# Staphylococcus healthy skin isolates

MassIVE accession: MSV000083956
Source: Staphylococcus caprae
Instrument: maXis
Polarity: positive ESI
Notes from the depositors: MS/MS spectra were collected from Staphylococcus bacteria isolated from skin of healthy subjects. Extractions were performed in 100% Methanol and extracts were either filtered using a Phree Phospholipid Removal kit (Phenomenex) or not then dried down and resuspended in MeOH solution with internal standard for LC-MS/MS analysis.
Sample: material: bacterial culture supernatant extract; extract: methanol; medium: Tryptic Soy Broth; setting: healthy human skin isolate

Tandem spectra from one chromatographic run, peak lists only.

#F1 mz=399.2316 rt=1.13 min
mz | 399.2312 | 230.1170 | 206.0942 | 205.0966 | 197.1284 | 189.0746 | 188.0699 | 175.1182 | 158.0910 | 148.0602
Int. | 100.0 | 2.9 | 3.2 | 21.3 | 15.6 | 5.9 | 22.4 | 13.2 | 9.1 | 3.3

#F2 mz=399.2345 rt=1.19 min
mz | 399.2350 | 382.1912 | 332.1334 | 206.1016 | 205.0954 | 197.1279 | 188.0700 | 175.1170 | 158.0934 | 116.0710
Int. | 100.0 | 3.0 | 2.8 | 3.0 | 17.0 | 6.0 | 28.6 | 6.8 | 12.6 | 3.6

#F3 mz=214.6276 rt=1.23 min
mz | 213.1211 | 203.1549 | 195.1063 | 187.1326 | 187.1122 | 169.1334 | 158.1179 | 142.1182 | 130.0477 | 115.0892
Int. | 16.3 | 14.8 | 13.5 | 14.3 | 14.1 | 16.7 | 17.3 | 16.3 | 100.0 | 39.8

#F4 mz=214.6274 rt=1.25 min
mz | 213.1196 | 197.1192 | 188.1536 | 185.1260 | 183.1407 | 169.1289 | 168.1035 | 130.0491 | 115.0888 | 86.0895
Int. | 25.0 | 14.2 | 17.1 | 32.0 | 18.3 | 25.4 | 20.8 | 100.0 | 36.5 | 13.0

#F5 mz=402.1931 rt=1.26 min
mz | 400.2363 | 383.2155 | 332.1445 | 314.1270 | 235.0915 | 230.1087 | 205.0943 | 183.1486 | 148.0609 | 102.0527
Int. | 100.0 | 17.0 | 59.9 | 17.7 | 71.6 | 18.6 | 33.4 | 21.1 | 48.9 | 22.8

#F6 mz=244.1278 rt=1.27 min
mz | 244.1308 | 226.1503 | 217.1282 | 183.1455 | 147.1102 | 147.0820 | 129.1017 | 129.0752 | 120.0816 | 84.0785
Int. | 100.0 | 15.1 | 21.3 | 16.6 | 10.7 | 9.5 | 18.8 | 9.7 | 12.3 | 13.0

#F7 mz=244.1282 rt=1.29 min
mz | 227.1377 | 227.1036 | 217.1339 | 217.0968 | 201.1236 | 199.1116 | 190.1103 | 147.1087 | 146.0636 | 104.0536
Int. | 71.7 | 46.8 | 100.0 | 44.5 | 61.9 | 48.6 | 41.6 | 87.3 | 72.3 | 48.0

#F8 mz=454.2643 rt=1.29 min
mz | 454.2639 | 245.1345 | 244.1258 | 240.1395 | 229.1561 | 228.1322 | 216.1449 | 215.1366 | 211.1082 | 147.0799
Int. | 100.0 | 13.5 | 60.1 | 9.7 | 18.4 | 20.4 | 10.3 | 57.4 | 16.7 | 12.5

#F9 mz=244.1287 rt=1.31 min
mz | 244.1281 | 226.1552 | 217.1309 | 198.1133 | 197.1305 | 181.1003 | 132.0789 | 129.0979 | 116.0708 | 86.0978
Int. | 100.0 | 25.4 | 24.4 | 14.1 | 16.7 | 15.1 | 12.9 | 17.9 | 18.8 | 12.2

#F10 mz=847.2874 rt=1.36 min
mz | 847.2881 | 807.9971 | 749.3027 | 603.2362 | 474.1889 | 428.2528 | 345.1552 | 328.1110 | 276.1325 | 244.1284
Int. | 100.0 | 26.5 | 9.9 | 10.7 | 26.2 | 8.9 | 10.7 | 10.4 | 13.3 | 16.0

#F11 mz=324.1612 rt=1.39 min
mz | 324.1569 | 301.1634 | 272.1296 | 271.1505 | 229.1529 | 212.1046 | 183.1481 | 183.1255 | 173.1232 | 110.0759
Int. | 23.1 | 20.3 | 100.0 | 30.2 | 52.7 | 17.6 | 25.3 | 18.7 | 19.2 | 20.0

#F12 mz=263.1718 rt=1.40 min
mz | 245.1696 | 245.0896 | 244.1644 | 226.1577 | 185.1271 | 158.1255 | 157.1329 | 147.1125 | 129.1035 | 86.0989
Int. | 19.4 | 9.8 | 81.2 | 12.1 | 46.9 | 8.8 | 100.0 | 9.8 | 15.0 | 9.3

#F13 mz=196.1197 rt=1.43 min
mz | 178.0848 | 175.1142 | 170.1182 | 169.1409 | 150.0700 | 129.1021 | 124.1157 | 124.0745 | 120.0797 | 120.0500
Int. | 6.5 | 7.8 | 7.3 | 6.0 | 8.2 | 7.2 | 6.8 | 7.2 | 100.0 | 9.7

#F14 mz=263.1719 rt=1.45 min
mz | 245.1630 | 245.0916 | 244.1635 | 226.1560 | 188.0741 | 185.1283 | 157.1325 | 147.1136 | 129.1046 | 86.0978
Int. | 8.4 | 8.5 | 49.8 | 8.2 | 9.9 | 64.2 | 100.0 | 19.8 | 11.8 | 12.0

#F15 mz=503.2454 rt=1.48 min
mz | 503.2426 | 501.2680 | 500.2705 | 372.1503 | 344.1762 | 244.1257 | 244.0903 | 243.1098 | 226.0782 | 187.1053
Int. | 100.0 | 12.7 | 10.6 | 36.7 | 29.3 | 58.3 | 20.5 | 91.0 | 19.8 | 47.9

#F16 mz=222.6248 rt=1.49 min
mz | 213.1602 | 201.1208 | 196.1287 | 185.1639 | 173.1280 | 166.1215 | 130.0500 | 130.0264 | 115.0850 | 84.0466
Int. | 7.1 | 15.9 | 10.1 | 9.9 | 100.0 | 11.9 | 99.5 | 7.3 | 23.7 | 20.4

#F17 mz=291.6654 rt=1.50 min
mz | 273.1366 | 265.1674 | 247.1015 | 244.1627 | 244.1366 | 219.1529 | 215.1387 | 201.1026 | 169.1344 | 129.1060
Int. | 56.8 | 95.3 | 92.4 | 53.2 | 55.5 | 63.2 | 95.3 | 59.6 | 83.1 | 100.0

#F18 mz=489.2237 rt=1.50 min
mz | 487.2495 | 486.2593 | 263.0675 | 244.1619 | 244.1235 | 231.0986 | 230.1606 | 229.1527 | 203.1020 | 147.0738
Int. | 43.4 | 37.6 | 27.7 | 31.4 | 25.3 | 34.1 | 26.6 | 100.0 | 28.4 | 24.8

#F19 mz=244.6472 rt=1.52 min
mz | 227.1310 | 227.1026 | 226.1566 | 226.1286 | 217.1358 | 147.1086 | 147.0750 | 134.0477 | 129.1019 | 120.0815
Int. | 52.0 | 34.9 | 30.9 | 31.4 | 80.9 | 35.4 | 33.2 | 40.4 | 100.0 | 86.1

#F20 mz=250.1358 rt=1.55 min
mz | 247.1341 | 236.1173 | 235.1186 | 219.1461 | 156.0748 | 129.1060 | 121.0826 | 120.0800 | 110.0696 | 102.0582
Int. | 22.3 | 12.0 | 24.7 | 46.4 | 42.5 | 15.0 | 18.7 | 100.0 | 25.9 | 12.0

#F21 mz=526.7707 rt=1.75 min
mz | 526.7699 | 361.2003 | 341.2149 | 286.1760 | 251.1488 | 244.1656 | 244.1305 | 240.1355 | 223.1555 | 203.1033
Int. | 82.7 | 18.9 | 38.3 | 17.4 | 25.1 | 34.7 | 18.0 | 17.4 | 54.2 | 100.0

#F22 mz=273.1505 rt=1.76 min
mz | 273.1540 | 266.1143 | 230.1120 | 215.1336 | 213.0866 | 199.1099 | 173.0945 | 143.1140 | 118.0879 | 104.0486
Int. | 41.8 | 37.9 | 100.0 | 52.8 | 41.8 | 37.6 | 40.1 | 35.4 | 53.2 | 36.2

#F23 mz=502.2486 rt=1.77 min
mz | 502.2516 | 345.1831 | 344.1801 | 331.1599 | 244.1288 | 229.1170 | 227.1018 | 199.1078 | 188.1098 | 187.1068
Int. | 71.1 | 26.4 | 100.0 | 11.0 | 22.7 | 14.8 | 36.0 | 18.9 | 10.2 | 83.4

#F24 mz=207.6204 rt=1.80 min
mz | 206.0999 | 199.1046 | 170.0567 | 166.1211 | 143.1143 | 143.0898 | 130.0493 | 115.0832 | 102.0600 | 84.0437
Int. | 17.9 | 11.5 | 9.3 | 13.9 | 13.2 | 12.0 | 100.0 | 10.5 | 10.0 | 16.9

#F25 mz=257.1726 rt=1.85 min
mz | 251.1437 | 229.1271 | 175.1177 | 171.1117 | 169.1347 | 156.0730 | 155.0750 | 120.0844 | 110.0682 | 86.0990
Int. | 76.6 | 46.0 | 61.2 | 100.0 | 52.9 | 99.7 | 46.0 | 76.6 | 47.4 | 96.2

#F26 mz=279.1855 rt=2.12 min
mz | 256.1684 | 231.0937 | 230.1489 | 213.1560 | 212.1367 | 185.1672 | 129.1023 | 117.0753 | 116.0708 | 84.0825
Int. | 4.1 | 2.7 | 13.5 | 4.8 | 4.2 | 3.2 | 17.0 | 4.8 | 100.0 | 4.5

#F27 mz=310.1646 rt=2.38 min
mz | 279.1160 | 251.1160 | 245.1707 | 245.1295 | 244.1638 | 226.1543 | 217.1329 | 147.1116 | 120.0792 | 104.0525
Int. | 11.9 | 15.0 | 8.3 | 10.3 | 60.4 | 14.7 | 22.7 | 9.5 | 7.0 | 100.0

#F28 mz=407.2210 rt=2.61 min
mz | 313.1972 | 312.1893 | 286.1381 | 243.1326 | 218.1196 | 217.1167 | 215.1345 | 211.1429 | 187.0701 | 183.1464
Int. | 11.5 | 21.0 | 30.3 | 15.0 | 12.7 | 100.0 | 11.6 | 18.2 | 19.1 | 20.4

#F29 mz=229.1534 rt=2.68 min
mz | 229.1500 | 184.0757 | 183.1455 | 181.0986 | 169.1024
Int. | 100.0 | 9.0 | 13.6 | 13.1 | 21.4

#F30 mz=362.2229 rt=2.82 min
mz | 284.1881 | 245.1290 | 244.1270 | 229.1542 | 211.1454 | 183.1515 | 171.1143 | 169.1336 | 143.1169 | 116.0686
Int. | 19.5 | 15.1 | 100.0 | 42.6 | 11.5 | 18.2 | 52.7 | 16.7 | 46.1 | 13.3

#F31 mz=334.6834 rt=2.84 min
mz | 309.1462 | 230.1561 | 229.1539 | 229.1187 | 212.1018 | 202.1243 | 201.1219 | 184.1074 | 167.0812 | 86.0963
Int. | 12.7 | 10.6 | 57.4 | 22.8 | 48.1 | 10.5 | 100.0 | 10.3 | 10.1 | 11.6

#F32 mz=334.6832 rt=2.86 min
mz | 261.1582 | 244.1261 | 229.1526 | 229.1120 | 212.0997 | 202.1247 | 201.1219 | 167.0788 | 116.0635 | 86.0947
Int. | 6.8 | 4.9 | 45.0 | 16.4 | 12.2 | 4.4 | 100.0 | 4.5 | 5.3 | 6.1

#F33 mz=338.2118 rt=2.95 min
mz | 279.1461 | 261.1316 | 238.1376 | 237.1319 | 223.1518 | 220.1106 | 209.1315 | 166.0604 | 117.0739 | 116.0708
Int. | 11.6 | 16.8 | 8.4 | 54.8 | 11.7 | 8.4 | 9.5 | 16.6 | 12.4 | 100.0

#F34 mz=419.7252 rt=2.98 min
mz | 365.2192 | 337.2204 | 232.1151 | 231.0910 | 230.1123 | 217.1317 | 213.0980 | 183.1507 | 155.0780 | 116.0712
Int. | 12.7 | 15.6 | 8.8 | 19.5 | 100.0 | 15.5 | 8.4 | 8.9 | 16.0 | 9.9

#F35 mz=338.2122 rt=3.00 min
mz | 332.2099 | 279.1378 | 251.1504 | 237.1341 | 209.1389 | 167.0660 | 166.0629 | 117.0710 | 116.0704 | 86.0938
Int. | 5.7 | 5.2 | 7.5 | 32.8 | 6.3 | 7.4 | 4.5 | 9.9 | 100.0 | 5.7

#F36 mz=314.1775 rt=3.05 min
mz | 302.1487 | 284.1392 | 257.1279 | 246.1359 | 245.1255 | 229.1586 | 218.1392 | 217.1301 | 132.1012 | 86.0960
Int. | 15.9 | 9.6 | 6.2 | 12.0 | 100.0 | 25.9 | 12.4 | 86.9 | 8.4 | 13.3

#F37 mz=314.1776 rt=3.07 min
mz | 302.1523 | 246.1330 | 245.1275 | 229.1548 | 218.1338 | 217.1337 | 127.0838 | 120.0792 | 116.0653 | 86.0967
Int. | 14.6 | 33.8 | 89.4 | 30.9 | 9.0 | 100.0 | 10.3 | 17.5 | 11.5 | 27.0

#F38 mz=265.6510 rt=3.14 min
mz | 257.1465 | 256.1409 | 252.1382 | 217.1229 | 206.0758 | 156.0895 | 155.0843 | 127.0889 | 127.0719 | 86.0931
Int. | 44.0 | 39.0 | 40.0 | 67.0 | 38.5 | 41.0 | 100.0 | 67.5 | 37.0 | 38.5

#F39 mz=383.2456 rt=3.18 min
mz | 326.2427 | 310.2075 | 245.1315 | 244.1282 | 227.1000 | 213.1588 | 185.1639 | 183.1507 | 169.1330 | 147.0764
Int. | 10.0 | 9.8 | 12.9 | 100.0 | 10.1 | 31.7 | 25.3 | 6.8 | 8.8 | 12.9

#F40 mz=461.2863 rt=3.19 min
mz | 344.1803 | 342.1761 | 251.1523 | 245.1210 | 229.1543 | 229.1151 | 227.0984 | 217.1354 | 147.0798 | 116.0693
Int. | 29.4 | 19.6 | 29.8 | 47.8 | 100.0 | 24.9 | 24.9 | 25.4 | 21.7 | 26.9

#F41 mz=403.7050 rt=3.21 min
mz | 295.1615 | 288.1205 | 283.1205 | 257.1338 | 245.1149 | 229.1545 | 217.1278 | 120.0788 | 116.0710 | 86.0986
Int. | 15.9 | 25.6 | 15.9 | 18.8 | 100.0 | 42.6 | 34.9 | 23.8 | 42.2 | 21.2

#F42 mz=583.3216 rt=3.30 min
mz | 410.1981 | 326.2091 | 263.1426 | 244.1272 | 230.1545 | 230.1113 | 229.1526 | 215.1393 | 203.1003 | 116.0722
Int. | 17.2 | 20.8 | 17.3 | 22.2 | 28.5 | 21.7 | 100.0 | 28.6 | 22.6 | 50.2

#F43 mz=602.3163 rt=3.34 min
mz | 602.3139 | 600.3381 | 342.2370 | 331.1564 | 229.1552 | 225.1241 | 211.1404 | 199.1078 | 197.1272 | 183.1486
Int. | 36.6 | 57.9 | 25.2 | 18.9 | 100.0 | 17.4 | 20.1 | 14.0 | 19.1 | 18.9

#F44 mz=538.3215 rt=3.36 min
mz | 538.3239 | 328.2176 | 229.1545 | 216.1415 | 215.1366 | 214.1250 | 213.1272 | 200.1375 | 169.1297 | 86.0955
Int. | 15.9 | 15.9 | 16.4 | 14.8 | 100.0 | 6.0 | 11.3 | 7.4 | 5.9 | 6.5

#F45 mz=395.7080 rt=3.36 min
mz | 286.1695 | 261.1202 | 246.1252 | 245.1266 | 233.1297 | 230.1565 | 229.1535 | 217.1322 | 215.1389 | 136.0772
Int. | 31.7 | 46.8 | 33.7 | 45.2 | 43.4 | 33.9 | 100.0 | 60.5 | 31.7 | 33.3

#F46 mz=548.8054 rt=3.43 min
mz | 270.1787 | 263.1370 | 246.1144 | 245.1121 | 244.1291 | 235.1404 | 231.0970 | 230.1130 | 229.1545 | 171.1117
Int. | 18.9 | 12.0 | 13.9 | 73.4 | 9.5 | 9.9 | 40.6 | 100.0 | 12.6 | 17.9

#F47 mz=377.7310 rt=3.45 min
mz | 342.2071 | 296.2001 | 290.1343 | 282.1964 | 263.1373 | 229.1526 | 197.1266 | 169.1299 | 120.0835 | 116.0711
Int. | 12.4 | 18.8 | 22.8 | 23.6 | 18.2 | 100.0 | 12.7 | 17.6 | 15.6 | 19.3

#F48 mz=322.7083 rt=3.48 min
mz | 319.2107 | 291.2200 | 276.0461 | 263.1439 | 206.1240 | 189.0991 | 183.1469 | 178.1353 | 162.0884 | 116.0715
Int. | 17.1 | 18.1 | 9.7 | 8.9 | 10.9 | 9.5 | 9.0 | 32.5 | 9.3 | 100.0

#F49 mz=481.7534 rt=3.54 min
mz | 326.1724 | 268.1664 | 245.1267 | 229.1527 | 227.1020 | 224.1109 | 223.1070 | 217.1319 | 171.1120 | 120.0806
Int. | 12.1 | 9.5 | 19.7 | 13.7 | 20.2 | 12.0 | 80.2 | 21.0 | 22.0 | 100.0

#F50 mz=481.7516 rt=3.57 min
mz | 479.2673 | 326.1688 | 298.1757 | 229.1529 | 229.1260 | 227.1051 | 223.0987 | 217.1338 | 171.1140 | 120.0785
Int. | 28.3 | 36.6 | 37.9 | 54.3 | 29.3 | 48.3 | 52.0 | 35.3 | 55.6 | 100.0

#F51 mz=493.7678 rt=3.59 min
mz | 383.2278 | 365.2119 | 337.2178 | 263.1381 | 245.1277 | 235.1439 | 229.1542 | 199.1429 | 183.1493 | 116.0702
Int. | 16.2 | 15.6 | 15.1 | 33.2 | 23.4 | 29.6 | 51.3 | 22.4 | 21.0 | 100.0

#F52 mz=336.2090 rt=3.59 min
mz | 296.1930 | 245.1225 | 197.1257 | 195.1121 | 171.1491 | 132.1021 | 126.0546 | 120.0792 | 86.0931 | 86.0818
Int. | 35.5 | 37.2 | 33.3 | 31.0 | 100.0 | 62.0 | 26.0 | 89.6 | 27.4 | 24.9

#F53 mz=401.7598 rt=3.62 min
mz | 362.1719 | 267.1334 | 251.1557 | 243.1219 | 229.1544 | 229.0997 | 215.1303 | 211.1445 | 183.1507 | 116.0695
Int. | 14.1 | 19.3 | 36.2 | 12.0 | 100.0 | 14.5 | 16.8 | 11.7 | 11.7 | 40.0

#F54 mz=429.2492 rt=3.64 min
mz | 316.1674 | 308.1693 | 299.1030 | 298.1774 | 230.1561 | 229.1542 | 227.1527 | 202.0590 | 174.0581 | 116.0710
Int. | 9.5 | 9.1 | 56.4 | 18.3 | 16.4 | 100.0 | 15.0 | 12.9 | 15.5 | 21.0

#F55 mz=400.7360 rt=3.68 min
mz | 362.1844 | 362.1433 | 288.1940 | 229.1459 | 183.1472 | 175.1087 | 155.0826 | 117.0734 | 116.0698 | 86.1029
Int. | 42.6 | 12.8 | 12.8 | 28.0 | 10.9 | 36.9 | 11.2 | 20.0 | 100.0 | 11.2

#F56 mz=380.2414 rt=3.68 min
mz | 321.1932 | 293.1906 | 292.1788 | 230.1480 | 229.1545 | 227.1017 | 216.0241 | 209.0816 | 180.1102 | 116.0681
Int. | 43.3 | 14.0 | 15.6 | 17.5 | 100.0 | 18.8 | 13.7 | 13.8 | 86.1 | 17.5

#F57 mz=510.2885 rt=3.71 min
mz | 396.2298 | 395.2241 | 283.1371 | 282.1408 | 263.1390 | 245.1121 | 244.1292 | 230.1162 | 229.1528 | 116.0755
Int. | 26.1 | 77.5 | 22.3 | 100.0 | 17.8 | 56.1 | 19.0 | 17.4 | 59.2 | 43.3

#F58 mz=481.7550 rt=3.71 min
mz | 471.2117 | 360.1933 | 326.2150 | 326.1771 | 244.1264 | 229.1497 | 223.1089 | 185.1659 | 171.1100 | 120.0797
Int. | 19.9 | 25.4 | 20.6 | 20.1 | 30.8 | 96.2 | 40.0 | 18.5 | 19.4 | 100.0

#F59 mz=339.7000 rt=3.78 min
mz | 336.1629 | 325.1672 | 293.1851 | 265.1835 | 216.0767 | 213.0958 | 212.1228 | 203.0534 | 116.0639 | 86.0974
Int. | 22.6 | 21.4 | 59.0 | 28.2 | 23.1 | 20.9 | 100.0 | 27.8 | 24.4 | 29.5

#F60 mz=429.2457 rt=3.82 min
mz | 429.2461 | 299.1758 | 298.1750 | 274.1217 | 227.1480 | 215.1397 | 177.1397 | 171.1556 | 171.0750 | 169.1376
Int. | 79.7 | 24.9 | 100.0 | 33.0 | 51.7 | 51.0 | 31.0 | 23.8 | 26.0 | 24.5

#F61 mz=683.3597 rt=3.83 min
mz | 654.3555 | 653.3655 | 361.1946 | 360.1912 | 344.1727 | 263.1360 | 244.1226 | 243.1333 | 230.1131 | 229.1534
Int. | 15.1 | 19.8 | 29.1 | 100.0 | 14.1 | 23.0 | 15.6 | 18.8 | 64.4 | 21.9

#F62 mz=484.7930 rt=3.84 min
mz | 473.2715 | 298.1724 | 245.1261 | 229.1520 | 215.1378 | 199.1102 | 183.1472 | 132.1009 | 116.0702 | 86.0927
Int. | 31.9 | 26.2 | 39.0 | 100.0 | 34.4 | 42.2 | 24.0 | 99.6 | 48.7 | 25.3

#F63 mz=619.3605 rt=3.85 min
mz | 539.9994 | 345.1754 | 344.1818 | 326.2056 | 229.1520 | 227.0952 | 226.1210 | 213.1604 | 199.1111 | 116.0708
Int. | 30.5 | 37.5 | 100.0 | 32.3 | 83.9 | 44.2 | 35.2 | 46.2 | 30.0 | 45.7

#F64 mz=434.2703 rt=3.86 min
mz | 395.2639 | 376.2292 | 376.1939 | 296.1966 | 295.1800 | 294.1828 | 229.1536 | 197.1243 | 169.1349 | 132.1037
Int. | 97.9 | 34.1 | 18.1 | 100.0 | 17.5 | 38.3 | 16.5 | 44.3 | 40.1 | 41.8

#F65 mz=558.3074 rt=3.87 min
mz | 360.1902 | 265.1326 | 264.1305 | 237.1343 | 236.1382 | 229.1536 | 219.1152 | 215.1383 | 199.1062 | 120.0779
Int. | 24.4 | 13.4 | 68.3 | 16.4 | 100.0 | 16.2 | 24.0 | 22.8 | 13.1 | 15.4

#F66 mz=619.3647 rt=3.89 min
mz | 413.9762 | 344.1821 | 342.1714 | 312.2274 | 245.1241 | 229.1502 | 227.0996 | 217.1315 | 185.1598 | 118.0891
Int. | 31.7 | 100.0 | 31.7 | 60.0 | 45.8 | 26.9 | 47.0 | 46.1 | 28.3 | 33.0

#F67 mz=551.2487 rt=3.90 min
mz | 551.2476 | 438.1645 | 245.1081 | 230.1091 | 229.1569 | 226.1203 | 215.1328 | 184.1506 | 183.1517 | 86.0960
Int. | 87.8 | 38.8 | 79.7 | 59.3 | 100.0 | 29.8 | 31.5 | 28.8 | 31.0 | 26.8

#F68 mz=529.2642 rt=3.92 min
mz | 511.2458 | 342.1829 | 284.1019 | 283.1118 | 255.1093 | 245.1154 | 230.1488 | 229.1523 | 227.1151 | 116.0692
Int. | 23.7 | 20.9 | 15.6 | 46.0 | 74.2 | 28.6 | 14.7 | 100.0 | 29.2 | 14.7

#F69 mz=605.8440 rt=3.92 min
mz | 344.1825 | 342.1790 | 331.1575 | 285.1825 | 245.1121 | 244.1237 | 230.1083 | 229.1507 | 186.1219 | 116.0713
Int. | 72.4 | 63.8 | 63.4 | 91.8 | 55.6 | 100.0 | 55.6 | 91.8 | 68.6 | 57.8

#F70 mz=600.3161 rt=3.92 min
mz | 582.2380 | 485.2492 | 369.2232 | 360.1895 | 297.1429 | 247.1182 | 245.1178 | 229.1552 | 229.0895 | 116.0732
Int. | 32.0 | 54.3 | 38.0 | 100.0 | 31.3 | 54.7 | 43.0 | 52.7 | 31.3 | 51.7

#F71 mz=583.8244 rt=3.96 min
mz | 360.1927 | 345.1841 | 344.1810 | 342.1815 | 241.1514 | 230.1151 | 229.1552 | 227.0961 | 213.1637 | 199.1073
Int. | 19.0 | 19.9 | 100.0 | 20.3 | 32.2 | 19.3 | 34.2 | 22.8 | 27.7 | 19.5

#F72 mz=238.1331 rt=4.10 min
mz | 238.1334 | 223.1065 | 202.0717 | 193.1717 | 163.0732 | 121.0809 | 117.0999 | 117.0490 | 105.0247 | 94.0458
Int. | 100.0 | 3.4 | 3.8 | 3.3 | 50.2 | 5.2 | 3.3 | 4.0 | 6.0 | 4.5

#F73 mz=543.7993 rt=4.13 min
mz | 337.1631 | 284.1599 | 261.1352 | 245.1065 | 233.1348 | 233.1128 | 229.1536 | 215.1413 | 117.0664 | 116.0719
Int. | 17.1 | 14.3 | 16.5 | 17.1 | 31.5 | 16.3 | 41.2 | 16.0 | 17.9 | 100.0

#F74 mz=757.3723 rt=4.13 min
mz | 409.2510 | 397.2226 | 345.1862 | 344.1807 | 267.1377 | 244.1236 | 230.1156 | 229.1531 | 227.1061 | 211.1431
Int. | 12.9 | 9.7 | 37.7 | 100.0 | 15.0 | 13.5 | 16.2 | 18.7 | 17.1 | 10.6

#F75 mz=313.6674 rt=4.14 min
mz | 302.1308 | 301.1259 | 274.1321 | 273.1307 | 206.0574 | 188.0435 | 183.1498 | 178.0609 | 160.0482 | 116.0704
Int. | 9.5 | 50.4 | 8.5 | 86.2 | 22.2 | 17.2 | 13.6 | 12.1 | 10.0 | 100.0

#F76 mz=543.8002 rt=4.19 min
mz | 533.2593 | 386.1794 | 326.2112 | 262.1349 | 261.1332 | 233.1378 | 230.1485 | 229.1566 | 183.1409 | 116.0710
Int. | 5.7 | 6.0 | 8.4 | 5.6 | 13.9 | 22.3 | 5.2 | 33.2 | 7.7 | 100.0

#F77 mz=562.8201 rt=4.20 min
mz | 361.1963 | 345.1799 | 344.1811 | 344.1374 | 342.1998 | 245.1258 | 230.1714 | 229.1505 | 217.1348 | 199.1102
Int. | 36.7 | 42.0 | 100.0 | 61.3 | 55.7 | 56.3 | 36.0 | 62.4 | 44.7 | 39.3

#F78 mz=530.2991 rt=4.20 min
mz | 530.3024 | 302.1451 | 270.0934 | 245.1277 | 244.1226 | 230.1586 | 229.1506 | 155.0826 | 133.0900 | 97.0617
Int. | 100.0 | 23.1 | 20.6 | 20.9 | 29.8 | 48.3 | 51.4 | 28.0 | 19.7 | 19.7

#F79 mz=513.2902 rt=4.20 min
mz | 344.1870 | 247.1180 | 246.1103 | 245.1084 | 229.1523 | 227.1181 | 227.0907 | 195.1152 | 171.1439 | 132.1041
Int. | 26.6 | 25.9 | 43.3 | 100.0 | 78.4 | 34.7 | 23.0 | 28.4 | 42.2 | 21.3

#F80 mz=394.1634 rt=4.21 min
mz | 394.1635 | 358.1366 | 334.1390 | 317.1256 | 316.1219 | 304.1344 | 293.1439 | 292.1310 | 154.0672 | 103.0346
Int. | 100.0 | 9.2 | 20.1 | 10.6 | 13.9 | 22.5 | 10.2 | 7.7 | 7.6 | 8.5

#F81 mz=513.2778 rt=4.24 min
mz | 456.2627 | 414.2248 | 354.2113 | 290.0906 | 285.1403 | 265.1206 | 246.1252 | 245.1163 | 229.1527 | 199.1348
Int. | 27.2 | 21.0 | 21.3 | 18.9 | 28.4 | 22.5 | 31.7 | 100.0 | 55.1 | 43.7

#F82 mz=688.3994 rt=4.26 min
mz | 441.2522 | 440.2523 | 326.2075 | 294.1747 | 250.1623 | 249.1564 | 244.1266 | 230.1471 | 229.1568 | 221.1616
Int. | 21.7 | 90.1 | 41.6 | 16.0 | 33.8 | 100.0 | 89.3 | 20.6 | 46.5 | 21.8

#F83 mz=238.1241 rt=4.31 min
mz | 238.1235 | 220.0769 | 206.1030 | 206.0779 | 197.1330 | 190.0752 | 182.0605 | 163.0729 | 105.0354 | 95.1204
Int. | 100.0 | 5.6 | 3.4 | 4.9 | 5.0 | 5.7 | 7.6 | 11.5 | 5.4 | 4.5

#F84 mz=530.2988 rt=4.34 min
mz | 530.2928 | 488.2234 | 355.2235 | 331.6525 | 299.1273 | 230.1575 | 229.1530 | 200.0703 | 199.1118 | 186.0574
Int. | 21.9 | 11.9 | 11.2 | 14.4 | 10.3 | 15.9 | 100.0 | 14.4 | 12.5 | 9.2

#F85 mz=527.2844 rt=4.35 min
mz | 300.1452 | 299.1431 | 299.1033 | 272.1267 | 271.1439 | 255.1208 | 230.1591 | 229.1528 | 200.0682 | 155.0835
Int. | 18.9 | 73.1 | 12.1 | 12.7 | 39.4 | 12.1 | 19.0 | 100.0 | 47.0 | 16.5

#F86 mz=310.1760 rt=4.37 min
mz | 310.1791 | 308.2764 | 291.1888 | 264.1683 | 211.1127 | 194.0897 | 182.0786 | 167.0757 | 116.0722 | 84.0723
Int. | 100.0 | 13.9 | 13.4 | 24.8 | 19.8 | 15.6 | 13.4 | 13.4 | 15.3 | 24.2

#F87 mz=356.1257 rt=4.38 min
mz | 354.1703 | 311.1402 | 308.0853 | 301.2187 | 252.1122 | 251.0725 | 244.1374 | 240.1242 | 225.1316 | 158.1584
Int. | 57.2 | 53.0 | 54.7 | 47.0 | 100.0 | 53.8 | 45.3 | 53.0 | 45.3 | 44.4

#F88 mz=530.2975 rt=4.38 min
mz | 530.2950 | 400.0582 | 376.2366 | 284.1312 | 273.1362 | 230.1651 | 229.1563 | 198.1533 | 155.0822 | 86.0960
Int. | 50.9 | 12.3 | 17.3 | 17.2 | 16.6 | 14.1 | 100.0 | 11.2 | 13.9 | 15.8

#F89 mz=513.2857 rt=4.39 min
mz | 273.1335 | 259.0938 | 246.1225 | 245.1116 | 245.0584 | 234.0869 | 229.1564 | 199.1435 | 199.1038 | 183.9771
Int. | 23.5 | 19.2 | 26.2 | 100.0 | 19.2 | 22.1 | 36.0 | 79.3 | 21.5 | 20.1

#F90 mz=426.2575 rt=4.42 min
mz | 426.2526 | 318.9309 | 310.1623 | 309.1563 | 287.1151 | 237.1246 | 215.1397 | 195.1097 | 169.1379 | 116.0756
Int. | 17.8 | 15.9 | 15.6 | 15.1 | 14.9 | 33.4 | 100.0 | 15.1 | 18.0 | 18.3

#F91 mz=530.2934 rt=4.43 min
mz | 530.2957 | 276.1221 | 242.1135 | 234.1237 | 229.1523 | 224.0937 | 201.1202 | 183.1178 | 177.0703 | 132.1020
Int. | 91.2 | 18.9 | 17.9 | 19.7 | 100.0 | 17.6 | 16.8 | 19.2 | 20.7 | 17.1

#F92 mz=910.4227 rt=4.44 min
mz | 910.4211 | 798.3483 | 797.3469 | 700.2856 | 536.2542 | 405.2003 | 383.2260 | 344.1920 | 326.2011 | 286.1744
Int. | 100.0 | 16.1 | 34.7 | 12.5 | 20.3 | 14.0 | 19.5 | 15.9 | 12.9 | 13.8

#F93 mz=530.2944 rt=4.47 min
mz | 530.2997 | 376.1843 | 334.1115 | 271.1443 | 230.1528 | 229.1530 | 228.1386 | 223.1520 | 127.0850 | 120.0849
Int. | 39.7 | 15.0 | 15.4 | 14.8 | 26.4 | 100.0 | 12.4 | 18.1 | 29.4 | 14.8

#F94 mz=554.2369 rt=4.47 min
mz | 360.1886 | 353.1642 | 293.0987 | 292.1058 | 264.1407 | 264.1158 | 245.1145 | 230.1093 | 229.1590 | 226.1326
Int. | 15.9 | 11.2 | 25.9 | 100.0 | 10.9 | 30.9 | 20.6 | 11.2 | 22.4 | 12.7

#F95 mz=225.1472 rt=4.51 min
mz | 225.1454 | 219.0038 | 209.0737 | 207.1330 | 196.8667 | 190.9605 | 189.1176 | 121.0932 | 84.0824
Int. | 100.0 | 9.9 | 15.9 | 8.4 | 10.9 | 15.9 | 14.4 | 13.9 | 16.4

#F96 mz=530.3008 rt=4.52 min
mz | 530.3026 | 527.2876 | 427.7181 | 341.2034 | 289.7388 | 255.1089 | 230.1551 | 229.1501 | 201.1410 | 155.0856
Int. | 100.0 | 39.5 | 40.5 | 57.1 | 43.9 | 42.9 | 42.4 | 88.3 | 33.7 | 38.5

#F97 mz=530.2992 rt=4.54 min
mz | 530.3033 | 376.2228 | 284.1197 | 252.0940 | 245.1947 | 229.1445 | 226.1277 | 220.1441 | 127.0832 | 86.0967
Int. | 100.0 | 27.3 | 30.6 | 26.8 | 36.8 | 55.5 | 40.2 | 36.4 | 48.3 | 34.9

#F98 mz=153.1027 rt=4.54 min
mz | 153.1022 | 124.0984
Int. | 100.0 | 21.4

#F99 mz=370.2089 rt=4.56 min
mz | 302.1355 | 301.1284 | 273.1337 | 229.1518 | 209.0831 | 188.0522 | 183.1500 | 160.0530 | 147.0642 | 142.0451
Int. | 11.2 | 50.4 | 81.8 | 100.0 | 6.9 | 7.5 | 20.6 | 7.7 | 9.9 | 6.8

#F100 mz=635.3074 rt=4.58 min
mz | 635.3062 | 521.2366 | 520.2407 | 520.1591 | 358.1783 | 357.1785 | 314.1728 | 230.1105 | 229.1553 | 187.0784
Int. | 54.2 | 34.4 | 93.1 | 25.6 | 29.3 | 100.0 | 25.6 | 24.0 | 50.1 | 18.9
